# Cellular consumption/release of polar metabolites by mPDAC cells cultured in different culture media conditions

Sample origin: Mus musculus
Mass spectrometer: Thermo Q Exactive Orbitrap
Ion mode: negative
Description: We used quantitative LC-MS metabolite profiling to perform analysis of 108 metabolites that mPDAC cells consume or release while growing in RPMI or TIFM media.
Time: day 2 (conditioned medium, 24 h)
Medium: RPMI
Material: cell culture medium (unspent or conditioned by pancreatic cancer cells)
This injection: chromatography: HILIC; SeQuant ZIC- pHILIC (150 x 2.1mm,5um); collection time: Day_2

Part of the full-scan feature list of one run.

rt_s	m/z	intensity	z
572	96.764	2.0e4	-
573	268.097	1.2e5	-
573	423.986	6.6e4	-
573	217.042	6.5e4	-
573	195.081	6.2e4	-
573	112.041	4.8e4	-
573	132.039	4.5e4	-
573	159.451	3.8e4	-
573	99.009	3.3e4	-
573	184.704	3.2e4	-
573	260.994	3.2e4	-
573	115.962	2.9e4	-
573	340.752	2.6e4	-
573	179.036	2.5e4	-
573	121.235	2.3e4	-
574	167.005	2.4e4	-
574	903.487	2.3e4	-
575	83.014	8.4e4	-
575	308.120	5.1e4	-
575	150.050	3.8e4	-
575	211.075	3.2e4	-
575	287.173	2.7e4	-
575	77.970	2.6e4	-
575	115.952	2.1e4	-
575	135.320	2.1e4	-
577	114.029	1.9e5	-
577	276.104	1.0e5	-
577	77.015	6.9e4	-
577	316.137	6.9e4	-
577	284.032	4.3e4	-
577	212.056	4.0e4	-
577	232.926	3.9e4	-
577	438.988	3.4e4	-
577	133.015	3.2e4	-
577	113.021	2.8e4	-
577	320.557	2.5e4	-
577	157.125	2.4e4	-
578	125.025	1.5e5	-
578	141.992	1.1e5	-
578	179.049	9.9e4	-
